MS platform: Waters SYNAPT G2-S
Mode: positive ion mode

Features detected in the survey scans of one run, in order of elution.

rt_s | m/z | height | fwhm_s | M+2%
99 | 175.076 | 7.6e2 | 10 | -
100 | 155.071 | 7.0e3 | 5 | -
100 | 287.160 | 5.9e3 | 5 | -
100 | 457.111 | 5.2e3 | 5 | -
100 | 219.114 | 4.4e3 | 5 | -
100 | 247.108 | 4.2e3 | 6 | -
100 | 123.044 | 4.0e3 | 6 | -
100 | 148.112 | 3.5e3 | 6 | -
100 | 258.079 | 3.5e3 | 7 | -
100 | 241.155 | 3.3e3 | 6 | -
100 | 211.144 | 2.9e3 | 6 | -
100 | 348.069 | 2.9e3 | 5 | -
100 | 255.065 | 2.1e3 | 3 | -
100 | 359.131 | 1.7e3 | 6 | -
100 | 158.061 | 1.2e3 | 17 | -
100 | 125.060 | 1.1e3 | 12 | -
100 | 148.076 | 1.0e3 | 9 | -
100 | 232.098 | 1.0e3 | 6 | -
100 | 191.071 | 8.5e2 | 11 | -
100 | 318.144 | 6.9e2 | 7 | -
100 | 199.021 | 5.8e2 | 10 | -
101 | 152.071 | 6.5e3 | 4 | -
101 | 110.060 | 5.3e3 | 7 | -
101 | 338.135 | 4.7e3 | 6 | -
101 | 178.086 | 4.1e3 | 7 | -
101 | 328.102 | 3.3e3 | 6 | -
101 | 191.118 | 2.4e3 | 3 | -
101 | 125.071 | 2.3e3 | 5 | -
101 | 303.097 | 1.6e3 | 4 | -
101 | 146.096 | 1.3e3 | 7 | -
102 | 244.155 | 6.5e3 | 7 | -
102 | 245.160 | 5.1e3 | 4 | -
102 | 623.124 | 4.4e3 | 7 | -
102 | 183.113 | 3.7e3 | 5 | -
102 | 310.147 | 3.0e3 | 4 | -
102 | 317.207 | 1.5e3 | 4 | -
102 | 354.165 | 8.5e2 | 10 | -
103 | 360.128 | 6.7e3 | 3 | -
103 | 116.051 | 6.7e3 | 5 | -
103 | 401.238 | 4.9e3 | 4 | -
103 | 283.075 | 3.7e3 | 5 | -
103 | 387.201 | 3.4e3 | 4 | -
103 | 401.181 | 3.3e3 | 5 | -
103 | 283.112 | 2.2e3 | 8 | -
103 | 359.073 | 2.2e3 | 4 | -
103 | 239.089 | 1.4e3 | 13 | -
103 | 141.019 | 1.1e3 | 13 | -
104 | 362.217 | 6.8e3 | 5 | -
104 | 223.097 | 6.6e3 | 5 | -
104 | 241.106 | 5.5e3 | 5 | -
104 | 181.086 | 5.3e3 | 4 | -
104 | 283.129 | 5.2e3 | 4 | -
104 | 133.086 | 4.6e3 | 12 | -
104 | 200.165 | 4.5e3 | 4 | -
104 | 208.061 | 3.1e3 | 4 | -
104 | 278.102 | 3.0e3 | 3 | -
104 | 423.220 | 1.7e3 | 4 | -
105 | 120.081 | 7.2e3 | 13 | -
105 | 272.094 | 5.8e3 | 3 | -
105 | 168.113 | 4.9e3 | 4 | -
105 | 121.065 | 4.3e3 | 9 | -
105 | 273.076 | 4.0e3 | 4 | -
105 | 164.036 | 3.5e3 | 4 | -
105 | 317.120 | 3.3e3 | 5 | -
105 | 223.108 | 2.7e3 | 7 | -
105 | 279.094 | 1.8e3 | 23 | -
105 | 223.060 | 1.8e3 | 5 | -
105 | 449.107 | 1.5e3 | 6 | -
105 | 209.081 | 1.1e3 | 19 | -
105 | 103.055 | 1.1e3 | 8 | -
105 | 276.089 | 1.1e3 | 8 | -
105 | 212.128 | 9.8e2 | 15 | -
106 | 225.124 | 5.8e3 | 7 | -
106 | 146.060 | 5.7e3 | 4 | -
106 | 107.049 | 5.3e3 | 5 | -
106 | 202.107 | 3.4e3 | 4 | -
106 | 149.060 | 3.0e3 | 4 | -
106 | 309.144 | 2.9e3 | 4 | -
106 | 195.065 | 2.7e3 | 3 | -
106 | 189.052 | 2.5e3 | 3 | -
106 | 192.066 | 1.9e3 | 8 | -
106 | 303.135 | 1.5e3 | 7 | -
106 | 133.065 | 9.8e2 | 27 | -
106 | 325.177 | 7.1e2 | 7 | -
107 | 137.060 | 6.6e3 | 3 | -
107 | 130.050 | 5.4e3 | 5 | -
107 | 211.144 | 5.0e3 | 3 | -
107 | 156.102 | 4.7e3 | 5 | -
107 | 445.264 | 4.2e3 | 4 | -
107 | 372.126 | 3.4e3 | 6 | -
107 | 154.062 | 3.4e3 | 5 | -
107 | 125.060 | 3.3e3 | 3 | -
107 | 462.290 | 3.2e3 | 4 | -
107 | 327.141 | 3.1e3 | 8 | -
107 | 265.154 | 2.5e3 | 14 | -
107 | 250.110 | 2.4e3 | 5 | -
107 | 128.107 | 2.4e3 | 6 | -
107 | 189.103 | 1.9e3 | 4 | -
107 | 344.207 | 1.3e3 | 7 | -
107 | 141.091 | 1.1e3 | 6 | -
107 | 131.050 | 1.1e3 | 16 | -
107 | 170.059 | 1.1e3 | 5 | -
107 | 172.076 | 9.5e2 | 7 | -
107 | 318.155 | 6.3e2 | 7 | -
108 | 180.102 | 5.6e3 | 4 | -
108 | 221.129 | 5.0e3 | 4 | -
108 | 178.087 | 4.8e3 | 4 | -
108 | 205.097 | 3.3e3 | 6 | -
108 | 250.144 | 3.1e3 | 9 | -
108 | 237.160 | 2.9e3 | 6 | -
108 | 162.092 | 2.6e3 | 5 | -
108 | 164.107 | 2.2e3 | 12 | -
108 | 278.112 | 2.1e3 | 6 | -
108 | 211.096 | 1.8e3 | 7 | -
108 | 203.118 | 1.1e3 | 6 | -
109 | 427.135 | 8.0e3 | 3 | -
109 | 251.139 | 7.8e3 | 4 | -
109 | 134.060 | 6.6e3 | 5 | -
109 | 149.096 | 6.2e3 | 7 | -
109 | 178.050 | 4.9e3 | 3 | -
109 | 192.103 | 4.5e3 | 4 | -
109 | 406.207 | 4.2e3 | 3 | -
109 | 131.086 | 4.1e3 | 7 | -
109 | 295.129 | 3.9e3 | 4 | -
109 | 481.178 | 3.2e3 | 4 | -
109 | 167.107 | 3.1e3 | 5 | -
109 | 145.101 | 2.8e3 | 7 | -
109 | 163.112 | 2.7e3 | 7 | -
109 | 150.055 | 2.6e3 | 4 | -
109 | 153.091 | 2.6e3 | 4 | -
109 | 351.104 | 2.5e3 | 7 | -
109 | 238.106 | 2.5e3 | 11 | -
109 | 220.097 | 2.3e3 | 3 | -
109 | 395.188 | 2.2e3 | 4 | -
109 | 327.155 | 1.5e3 | 12 | -
109 | 305.112 | 1.4e3 | 9 | -
109 | 106.066 | 1.3e3 | 4 | -
109 | 173.097 | 1.2e3 | 8 | -
109 | 223.132 | 1.0e3 | 11 | -
109 | 205.123 | 8.9e2 | 7 | -
109 | 135.117 | 7.1e2 | 5 | -
109 | 115.054 | 6.9e2 | 16 | -
109 | 439.157 | 6.9e2 | 8 | -
110 | 271.060 | 7.4e3 | 4 | -
110 | 243.066 | 6.1e3 | 5 | -
110 | 316.212 | 6.0e3 | 3 | -
110 | 158.060 | 5.9e3 | 3 | -
110 | 251.091 | 5.4e3 | 4 | -
110 | 207.065 | 3.9e3 | 5 | -
110 | 175.148 | 3.9e3 | 4 | -
110 | 225.075 | 2.7e3 | 4 | -
110 | 198.113 | 2.6e3 | 8 | -
110 | 215.070 | 2.5e3 | 9 | -
110 | 274.111 | 2.0e3 | 10 | -
110 | 204.103 | 2.0e3 | 11 | -
110 | 119.086 | 1.6e3 | 10 | -
110 | 152.107 | 1.6e3 | 8 | -
110 | 360.200 | 1.1e3 | 6 | -
110 | 314.123 | 1.0e3 | 5 | -
110 | 281.098 | 9.9e2 | 6 | -
110 | 222.113 | 7.6e2 | 5 | -
111 | 387.162 | 4.2e3 | 8 | -
111 | 168.102 | 3.2e3 | 4 | -
111 | 246.170 | 2.7e3 | 8 | -
111 | 132.045 | 2.4e3 | 4 | -
111 | 423.162 | 2.4e3 | 3 | -
111 | 291.132 | 2.3e3 | 6 | -
111 | 135.081 | 1.6e3 | 17 | -
111 | 324.228 | 8.7e2 | 8 | -
111 | 187.110 | 8.6e2 | 12 | -
111 | 159.116 | 6.6e2 | 6 | -
112 | 209.129 | 7.6e3 | 9 | -
112 | 259.100 | 5.7e3 | 4 | -
112 | 160.076 | 5.1e3 | 4 | -
112 | 330.191 | 4.8e3 | 4 | -
112 | 565.156 | 2.5e3 | 5 | -
112 | 163.076 | 2.3e3 | 10 | -
112 | 159.029 | 2.1e3 | 5 | -
112 | 193.123 | 1.7e3 | 12 | -
112 | 211.134 | 1.6e3 | 9 | -
112 | 174.056 | 1.5e3 | 9 | -
112 | 309.181 | 1.1e3 | 5 | -
112 | 329.121 | 6.9e2 | 8 | -
112 | 133.053 | 6.8e2 | 7 | -
112 | 246.113 | 6.1e2 | 10 | -
113 | 180.066 | 8.2e3 | 7 | -
113 | 123.044 | 7.2e3 | 5 | -
113 | 261.091 | 5.4e3 | 4 | -
113 | 231.113 | 5.1e3 | 5 | -
113 | 243.134 | 4.9e3 | 4 | -
113 | 132.102 | 4.7e3 | 5 | -
113 | 207.138 | 4.6e3 | 9 | -
113 | 201.124 | 3.5e3 | 7 | -
113 | 284.108 | 3.4e3 | 4 | -
113 | 247.130 | 3.4e3 | 5 | -
113 | 339.092 | 3.0e3 | 4 | -
113 | 168.081 | 3.0e3 | 7 | -
113 | 295.151 | 2.7e3 | 7 | -
113 | 232.134 | 2.1e3 | 7 | -
113 | 171.116 | 1.7e3 | 8 | -
